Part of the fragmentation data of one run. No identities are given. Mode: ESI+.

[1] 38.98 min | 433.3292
top [>70%]	275.1436, 289.0777
high [30-70%]	127.0876, 141.0926, 148.9806
mid [10-30%]	99.0890, 293.2213, 307.2143, 320.9362, 322.9398
low [<10%]	211.0219, 274.0163, 343.1035, 345.0557, 414.6669, 415.3494, 416.3195

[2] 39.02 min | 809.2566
top [>70%]	623.5616, 746.0876
high [30-70%]	183.9706, 373.0916, 432.0598, 448.2069, 505.1586, 506.0656, 507.1064, 508.1920, 624.6348
mid [10-30%]	282.9875, 358.0243, 374.1530, 431.0856, 447.1531, 449.1203, 752.4819

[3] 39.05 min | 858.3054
top [>70%]	673.7045
mid [10-30%]	184.0905, 283.0549, 575.7178, 597.6283, 598.7034, 655.7422, 672.8132, 741.4087, 759.7336, 770.6815, 771.6521, 799.6278, 822.6233, 839.7917, 840.6149
low [<10%]	599.7177, 671.5569

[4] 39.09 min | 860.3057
top [>70%]	675.6434, 802.6274
high [30-70%]	842.6410
mid [10-30%]	207.9275, 286.0298, 295.2570, 388.8493, 599.5850, 600.6134, 604.7765, 674.6007, 677.0292, 687.5018, 695.2233, 773.5769, 824.7563, 841.5880, 843.7852

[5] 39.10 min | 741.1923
top [>70%]	643.6725, 681.6984, 723.6130
high [30-70%]	600.6687, 678.0243
mid [10-30%]	184.1534, 193.0933, 524.4894, 549.6278, 587.5430, 609.4307, 629.3335, 661.6713, 680.6924, 683.5879, 696.5784, 722.7086, 732.2526

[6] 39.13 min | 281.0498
top [>70%]	263.1642
mid [10-30%]	221.0517, 245.2794
low [<10%]	69.0629, 127.0777, 139.0625, 151.0992, 169.0216, 182.0741, 193.1579, 205.1377, 207.0284, 223.1840, 238.8845, 252.2191, 262.2028, 264.2876, 265.0240

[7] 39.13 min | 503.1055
top [>70%]	149.0442
high [30-70%]	281.0499, 299.0604, 344.9748
mid [10-30%]	167.0547, 221.0833, 326.9647, 359.0270
low [<10%]	147.0648, 239.0935, 283.0293, 324.9866, 341.0159, 415.0352

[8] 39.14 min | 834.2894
top [>70%]	184.0722
mid [10-30%]	207.9963, 355.0696, 649.5124
low [<10%]	93.8993, 106.8612, 149.0450, 185.8133, 237.9454, 250.9984, 259.2448, 272.0849, 307.9538, 422.0878, 502.2006, 577.4310, 607.5609, 747.4902

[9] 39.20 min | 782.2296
top [>70%]	747.0765
high [30-70%]	184.0481
mid [10-30%]	506.1557, 507.1128, 509.1714, 641.5945
low [<10%]	448.2769, 449.2203, 508.1861

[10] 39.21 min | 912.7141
top [>70%]	652.5875, 792.6846, 895.7661
high [30-70%]	670.7501, 727.6028, 793.8472, 894.6051
mid [10-30%]	369.2891, 458.5388, 580.4666, 607.7747, 698.5775, 765.5266, 831.7515, 851.4893, 852.4626, 876.8417, 877.5610

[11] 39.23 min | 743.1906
top [>70%]	725.7323
high [30-70%]	184.0481, 382.2722, 383.2663, 549.6902, 601.5885, 602.7304, 724.6417
mid [10-30%]	194.8983, 505.3456, 507.3597, 525.3945, 571.5311, 644.7609, 645.7147, 667.9996, 682.7836, 698.4196

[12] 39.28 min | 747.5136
top [>70%]	575.5527
high [30-70%]	729.6211
mid [10-30%]	184.0619, 362.2137, 364.2605, 365.2698
low [<10%]	313.1889, 337.3453, 363.2627, 383.3723, 384.3394, 491.2374, 576.5145, 593.5260, 606.5676, 621.5110, 649.4725, 711.7183

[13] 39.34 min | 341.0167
top [>70%]	341.0167
high [30-70%]	324.9857
low [<10%]	91.0572

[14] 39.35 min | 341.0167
top [>70%]	324.9743
mid [10-30%]	281.2670, 322.3271, 323.3286, 325.9670
low [<10%]	137.1016, 239.2325, 253.1989, 265.1454, 266.2896, 267.2466, 275.3138, 283.1224, 285.1722, 295.2115, 299.1993, 304.3177, 305.3286

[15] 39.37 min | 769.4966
top [>70%]	597.5748
high [30-70%]	194.9229, 575.5753
low [<10%]	513.4129, 615.5555

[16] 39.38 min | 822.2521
top [>70%]	649.6865, 804.6093
high [30-70%]	184.0037, 575.5801, 763.6898, 803.7472
mid [10-30%]	222.1408, 355.0654, 483.4387, 496.5017, 622.6437, 627.7727, 637.6567, 647.5596, 648.7190, 650.5259, 720.6781, 761.6470

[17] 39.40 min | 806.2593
top [>70%]	505.1530, 743.1224
high [30-70%]	281.1410, 355.1318, 371.0932, 429.2141, 431.1212, 447.1096, 503.1178, 504.1664
mid [10-30%]	282.1418, 283.0408, 357.1329, 372.0963, 373.2032, 430.2049, 445.1221, 446.2593

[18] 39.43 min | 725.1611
top [>70%]	627.6562, 666.5577, 707.6216
high [30-70%]	184.0585, 665.5773, 706.5255
mid [10-30%]	185.0358, 364.4100, 407.3995, 539.5992, 541.5612, 542.4943, 552.6671, 599.6157, 651.4597, 667.4626, 679.5707, 690.6338

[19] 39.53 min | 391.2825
top [>70%]	148.9509, 279.1308
high [30-70%]	113.0677
mid [10-30%]	166.9904, 261.0114
low [<10%]	373.3944

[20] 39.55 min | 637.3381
top [>70%]	637.3397
high [30-70%]	431.1728
mid [10-30%]	311.1394, 367.2019, 581.2384
low [<10%]	243.0169, 255.0770, 281.1289, 293.1289, 297.1241, 319.0481, 337.1914, 353.1863, 375.1106, 385.2123, 393.0850, 417.1570, 525.1765

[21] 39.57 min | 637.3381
top [>70%]	431.1545
high [30-70%]	375.0943, 581.2705
mid [10-30%]	297.0923, 353.1482, 367.1772
low [<10%]	215.0518, 229.0094, 267.1275, 281.1811, 285.1997, 311.1039, 319.1239, 337.1718, 385.2650, 417.1388, 432.0161

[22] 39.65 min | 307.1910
top [>70%]	148.9917
high [30-70%]	167.0270, 289.2075
mid [10-30%]	85.0659, 141.0928
low [<10%]	271.2759, 290.1411

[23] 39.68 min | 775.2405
top [>70%]	184.0631
high [30-70%]	715.5320, 756.8722
mid [10-30%]	184.7924, 497.4516, 511.5435, 518.5966, 590.6184, 624.3427, 659.7045, 673.5284, 692.3356, 716.4895, 732.4507, 757.7365, 758.6429
low [<10%]	521.5916, 701.7119

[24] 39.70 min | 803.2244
top [>70%]	184.0484, 784.6721
high [30-70%]	523.3271, 541.3013, 618.6808, 785.6953
mid [10-30%]	359.0742, 617.6626, 630.6753, 631.5995, 649.5599, 661.8097, 662.6860, 743.5985, 744.6145, 759.6890
low [<10%]	418.3805, 467.2340

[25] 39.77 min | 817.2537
top [>70%]	198.9042, 599.6279, 600.6674, 645.5967
high [30-70%]	184.1769, 513.4039, 631.6863, 632.7220, 798.8013, 799.7220
mid [10-30%]	328.3743, 429.4953, 536.3661, 577.3538, 630.6567, 757.9116, 783.5973, 785.4691

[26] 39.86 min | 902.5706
top [>70%]	817.5250
high [30-70%]	286.9738, 469.3519, 815.5887, 884.6438, 885.5641
mid [10-30%]	455.2939, 456.3175, 470.3993, 471.0857, 603.5992, 620.3467, 642.6343, 717.6946, 791.6255, 818.7358, 842.5839, 844.5972

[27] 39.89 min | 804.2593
top [>70%]	504.0894, 742.1875
high [30-70%]	281.0268, 282.0712, 355.0679, 371.1590, 372.0392, 429.0547, 430.0759, 445.1565, 446.1361, 503.1374
mid [10-30%]	341.1290, 356.2029, 519.3101, 520.2087, 619.8306, 620.7910

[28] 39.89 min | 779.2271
top [>70%]	744.0061
high [30-70%]	184.0373
mid [10-30%]	281.0865, 357.2057, 371.2010, 372.0840, 373.2118, 418.3996, 431.1891, 432.1705, 504.3686, 505.3180, 506.1367, 760.5100, 761.5996
low [<10%]	282.1512, 374.1050, 447.1482

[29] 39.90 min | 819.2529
top [>70%]	575.6341
high [30-70%]	601.6118, 602.6279
mid [10-30%]	647.6880
low [<10%]	195.0208, 199.0206, 562.3774, 576.7323, 633.7590, 634.6769, 690.4625, 773.9165, 801.3699

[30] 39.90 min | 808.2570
top [>70%]	623.5566
mid [10-30%]	184.0475, 373.1206, 505.1993, 507.0558, 745.2625, 790.6715
low [<10%]	281.0829, 357.0265, 371.1807, 375.1149, 431.1870, 432.1013, 506.2329, 622.5931, 667.5829, 744.4265, 749.7965

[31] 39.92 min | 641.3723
top [>70%]	194.9641
mid [10-30%]	623.4946
low [<10%]	281.1243, 341.2766, 378.0857, 516.5969, 543.5673, 564.4521, 577.4249, 578.5513, 581.2383, 582.2080, 583.5267, 595.5566, 596.4772, 604.6971, 606.3397, 624.5943

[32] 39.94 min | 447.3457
top [>70%]	289.0913
high [30-70%]	141.0551
mid [10-30%]	85.0930, 99.0762, 307.1369
low [<10%]	148.9770, 287.9664

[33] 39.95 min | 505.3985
top [>70%]	460.3832
high [30-70%]	487.5971
mid [10-30%]	221.0439, 223.1831, 280.9556, 283.1797, 445.4601, 488.9655
low [<10%]	180.1479, 282.0089, 308.2014, 390.3828, 401.0028, 410.4125, 417.2800, 423.3850, 462.3576, 497.1478

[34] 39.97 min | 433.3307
top [>70%]	275.1053, 289.1610
high [30-70%]	127.0662, 141.0988, 320.9611
mid [10-30%]	85.1180, 99.0863, 149.0208, 293.1850, 307.2059, 322.9393, 415.3911
low [<10%]	209.0530, 210.8752, 318.9550, 345.1411, 388.2902, 416.3292

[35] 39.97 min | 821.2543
top [>70%]	184.0722, 222.0125
mid [10-30%]	120.9657, 195.0016, 433.2298, 621.4811
low [<10%]	95.0850, 124.0356, 185.0751, 313.2761, 339.2862, 364.1371, 483.2553, 599.4880, 622.4781, 638.4755, 646.4899, 745.6216

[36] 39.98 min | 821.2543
top [>70%]	339.2810, 576.5739
high [30-70%]	221.9214, 577.5445, 603.6248, 648.6019, 803.6611
mid [10-30%]	340.4022, 433.1702, 483.2679, 575.5338, 621.6276, 626.8688, 649.5065, 719.6006, 761.4471, 762.5166, 802.6119

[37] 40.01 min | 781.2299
top [>70%]	184.0722
mid [10-30%]	185.0759, 198.9733
low [<10%]	100.1116, 125.0000, 146.9813, 185.9201, 186.0768, 393.2987, 447.3410, 597.4823, 639.4974, 700.8680, 727.3465, 733.4296

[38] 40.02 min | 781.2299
top [>70%]	563.5234, 564.6205, 640.6128, 746.2192
high [30-70%]	183.9503, 639.5719, 721.5321, 722.6412, 763.5405
mid [10-30%]	185.0852, 389.2543, 419.4200, 420.3224, 506.1766, 508.2525, 598.5790, 762.5833
low [<10%]	764.4077

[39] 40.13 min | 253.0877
top [>70%]	194.9879, 210.9972, 235.1492
mid [10-30%]	193.1162, 207.1586, 217.2249
low [<10%]	123.1510, 149.1411, 153.0980, 165.1339, 169.0210, 175.0670, 177.0966, 189.2062, 197.1844, 212.0126, 225.1475, 236.1003

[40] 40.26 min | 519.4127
top [>70%]	501.4416
high [30-70%]	474.3271, 502.5844
mid [10-30%]	281.0658, 415.0680, 429.1278, 460.4807, 503.2587, 510.7281
low [<10%]	264.2372, 341.1169, 387.2230, 445.3172, 459.2514, 461.4648, 473.3980, 477.5021, 500.5278

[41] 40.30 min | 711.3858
top [>70%]	653.4512, 666.4872
mid [10-30%]	613.5872, 648.5654
low [<10%]	353.1854, 369.2667, 530.6413, 570.6382, 587.6288, 610.4854, 612.5983, 624.5154, 638.5316, 665.6343, 667.3652, 677.4796, 693.4922, 694.5709

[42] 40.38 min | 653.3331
top [>70%]	447.1949
mid [10-30%]	369.1884, 391.1116
low [<10%]	323.1279, 353.2007, 383.2273, 401.2827, 417.1674, 447.9455, 597.3248

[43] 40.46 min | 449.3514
top [>70%]	290.1397, 291.1272
high [30-70%]	141.0848, 142.0715, 289.1741
mid [10-30%]	85.0966, 86.0888, 99.0528, 143.1665, 308.1755, 309.2005, 431.2966
low [<10%]	100.0720, 148.9663, 149.9329, 151.0293, 307.1729, 433.1755

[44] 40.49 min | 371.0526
top [>70%]	355.0627
high [30-70%]	328.9437
mid [10-30%]	194.9456, 259.0888, 353.0937
low [<10%]	128.9845, 147.0030, 241.1224, 294.9953, 310.9052, 352.2963, 354.2961

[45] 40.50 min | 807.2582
top [>70%]	184.0110, 788.6499
high [30-70%]	506.2383, 621.6603, 622.6896, 744.3431, 789.6709
mid [10-30%]	372.1667, 373.2526, 504.1385, 505.2220, 665.7819, 666.7062, 701.7297, 719.5820, 743.5464, 747.6223, 748.5797

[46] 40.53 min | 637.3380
top [>70%]	431.2038
high [30-70%]	375.1232
mid [10-30%]	367.2443
low [<10%]	281.1451, 311.1488, 337.1990, 353.2114, 385.2136, 417.1784, 432.2195, 581.3334

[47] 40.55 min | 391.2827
top [>70%]	148.9587, 279.1267
mid [10-30%]	113.1196, 166.9904, 261.0596
low [<10%]	260.0761, 279.8036, 373.3903

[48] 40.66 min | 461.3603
top [>70%]	141.0647, 289.1135, 307.1666, 321.2040
high [30-70%]	85.1031, 99.0963, 155.0559, 303.0649
mid [10-30%]	83.1133, 148.9792, 166.9930
low [<10%]	97.1148, 288.1297, 443.3756

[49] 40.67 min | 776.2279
top [>70%]	741.1042
high [30-70%]	429.1153, 503.1178
mid [10-30%]	184.0018, 280.9924, 355.0974, 371.0719, 445.1602, 519.1732, 717.5199, 758.5848
low [<10%]	266.9824, 297.1069, 341.0868, 389.0668, 591.6696, 635.6995, 757.6957

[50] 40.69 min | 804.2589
top [>70%]	183.9833, 503.0990, 619.5735, 741.0881, 786.6140
high [30-70%]	280.9788, 355.0107, 371.0344, 418.2650, 429.0773, 444.2457, 445.0424
mid [10-30%]	297.0849, 387.2288, 519.1823, 663.5248, 745.5232, 785.6000

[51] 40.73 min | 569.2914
top [>70%]	457.1673
mid [10-30%]	401.1050, 513.2291

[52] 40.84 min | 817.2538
top [>70%]	632.6244
high [30-70%]	183.9833, 631.6884, 798.6121, 799.6111
mid [10-30%]	198.9333, 599.4247, 600.6038, 645.5717, 688.5076, 757.6930, 800.5494
low [<10%]	561.4407, 597.4376, 633.7107, 756.9220, 781.1631, 782.5531

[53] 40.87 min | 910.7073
top [>70%]	650.6407
high [30-70%]	283.0462, 850.6487, 852.6625, 892.5549, 893.6019
mid [10-30%]	431.1117, 551.4619, 604.5721, 619.6847, 627.5182, 628.6086, 649.5886, 651.6730, 701.4178, 725.6787, 823.6149, 875.3903

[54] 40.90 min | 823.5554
top [>70%]	305.9793
high [30-70%]	184.0725
mid [10-30%]	104.1065, 222.0127, 646.4531
low [<10%]	120.9654, 146.9818, 185.0769, 206.0544, 246.9048, 288.9759, 289.9883, 538.4558, 624.5065

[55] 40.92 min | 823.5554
top [>70%]	305.9569, 805.5349
mid [10-30%]	184.0815, 221.9294, 306.9344, 628.8165, 638.5896, 705.7010, 721.5973, 763.5261, 764.6150, 778.4706, 787.5101, 806.5575
low [<10%]	341.3730, 662.6339, 722.6404, 728.4354

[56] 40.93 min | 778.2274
top [>70%]	183.9647
high [30-70%]	743.2128
mid [10-30%]	418.3006, 505.0987
low [<10%]	282.1083, 371.0807, 373.1414, 429.1123, 431.1522, 503.1923, 504.2129, 521.1683, 637.5542, 718.5261, 719.5908, 742.4274, 759.6885, 760.5925

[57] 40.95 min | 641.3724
top [>70%]	195.0186, 517.5135
mid [10-30%]	578.5924, 581.4513, 622.5181, 623.5792
low [<10%]	329.3521, 342.3221, 451.0956, 452.2474, 456.4616, 469.3917, 495.6798, 516.6694, 542.6611, 559.6211, 583.5198, 595.5096

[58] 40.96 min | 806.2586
top [>70%]	607.6022
high [30-70%]	184.0624, 621.6748, 788.7034
mid [10-30%]	341.2706, 431.2028, 445.2577, 503.3337, 505.1857, 533.6495, 589.6597, 620.6521, 665.5601, 687.5946, 705.6663, 724.6096, 743.3252, 787.7192

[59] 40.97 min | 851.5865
top [>70%]	243.9944, 819.4705
high [30-70%]	102.0546, 124.9369, 284.0260
mid [10-30%]	184.0720, 211.9694, 225.9842, 244.9991, 522.2479, 750.4468
low [<10%]	285.0293, 373.2074, 374.2117, 399.2250, 437.1966, 719.3250, 820.4657

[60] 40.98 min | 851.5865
top [>70%]	607.5679
mid [10-30%]	324.3037, 385.3943, 566.3300, 806.6370
low [<10%]	496.4530, 608.6987, 666.6957, 793.6313, 805.9949, 833.8682

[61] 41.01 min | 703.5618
top [>70%]	184.0219
mid [10-30%]	184.9884, 185.9960, 685.5771
low [<10%]	686.7027

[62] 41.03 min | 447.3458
top [>70%]	289.0951
high [30-70%]	141.0596
mid [10-30%]	85.0927, 99.0918, 307.1680
low [<10%]	148.9653

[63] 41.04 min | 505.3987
top [>70%]	460.4550
high [30-70%]	282.9593, 447.2499, 487.5114, 488.3678
mid [10-30%]	223.1646, 281.0672, 282.0136, 342.1190, 370.2752, 376.3913, 489.1089, 496.6883
low [<10%]	155.0463, 230.0306, 417.2222, 445.3174, 463.5547

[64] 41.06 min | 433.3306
top [>70%]	275.0569, 289.0262
high [30-70%]	127.0479, 141.0215, 293.1815, 320.9256
mid [10-30%]	85.0780, 99.1202, 148.9858, 307.1884, 322.8987, 415.3516
low [<10%]	279.1477, 345.0537, 370.1323, 377.0995, 388.1157, 416.4415

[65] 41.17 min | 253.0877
top [>70%]	235.1379
high [30-70%]	195.0141, 210.9989
mid [10-30%]	193.1559, 207.0965, 217.2420
low [<10%]	95.1001, 151.1867, 155.1201, 169.0499, 174.9740, 179.1022, 181.1069, 189.2251, 196.2246, 197.1262, 225.2744, 236.1265

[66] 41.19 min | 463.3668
top [>70%]	446.1329
high [30-70%]	141.0317, 305.2055, 351.2651, 445.4332
mid [10-30%]	85.1081, 142.0288, 154.9839, 156.0840, 289.2931, 290.1230, 291.1830, 304.2469, 308.2654, 309.2402, 322.3032, 323.2298, 333.0705

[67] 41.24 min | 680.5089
top [>70%]	184.0723
mid [10-30%]	185.0760, 186.0767
low [<10%]	124.9992

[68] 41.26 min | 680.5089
top [>70%]	183.9949
high [30-70%]	184.9979
mid [10-30%]	185.9952
low [<10%]	495.4455, 617.4766, 635.5225, 662.4863, 663.5806

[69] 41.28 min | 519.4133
top [>70%]	500.5303, 501.5432
high [30-70%]	502.9839
mid [10-30%]	280.9833, 415.0309, 459.3538, 474.4589, 519.4147
low [<10%]	123.0802, 337.2822, 341.0638, 387.2922, 419.3638, 425.2549, 429.0798, 447.5337, 461.2443, 473.5747

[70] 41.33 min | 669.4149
top [>70%]	613.4116
high [30-70%]	564.1798, 624.5090
mid [10-30%]	369.2713, 431.0686, 432.1171, 484.4832, 504.2206, 563.3467, 571.5375, 609.4440, 611.4756, 623.7291, 651.5908
low [<10%]	557.3229, 570.4539, 606.5790, 650.5056

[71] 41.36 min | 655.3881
top [>70%]	637.4618, 638.4245
high [30-70%]	195.0602, 592.6364, 599.3181
mid [10-30%]	315.3228, 342.1962, 405.3795, 437.2538, 449.2920, 474.9577, 531.4719, 574.5912, 591.9518, 593.7341, 595.4512, 619.5551, 623.5380

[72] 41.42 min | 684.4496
top [>70%]	355.0681, 359.0270, 429.0867
high [30-70%]	184.0722, 221.0832, 341.0166, 499.2371, 555.2980
mid [10-30%]	149.0440, 225.0416, 239.0938, 281.0504, 285.0081, 299.0600, 611.3606
low [<10%]	223.0628, 400.9808, 418.9939

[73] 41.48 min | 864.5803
top [>70%]	679.6750, 846.7395
high [30-70%]	258.1053, 607.6345, 724.6492, 801.3271, 832.6266
mid [10-30%]	480.4384, 567.2073, 601.7037, 665.6641, 723.7628, 763.6049, 777.3572, 779.3005, 785.1003, 800.6394, 847.8762

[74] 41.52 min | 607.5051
top [>70%]	279.2322, 589.6019
high [30-70%]	590.5440
mid [10-30%]	184.0862
low [<10%]	157.0858, 227.1514, 265.3250, 267.2907, 281.3250, 309.2799, 393.3753, 505.5392, 509.5139, 533.4856, 547.6062, 549.4907, 571.6140, 591.6693

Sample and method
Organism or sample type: Mus musculus
Mass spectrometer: LTQ Orbitrap Velos Pro
Material: lung
Time: 2 days
Method: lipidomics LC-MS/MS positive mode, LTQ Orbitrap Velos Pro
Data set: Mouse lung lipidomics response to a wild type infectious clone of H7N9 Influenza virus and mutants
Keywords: omics, lipidomics, H7N9
Repository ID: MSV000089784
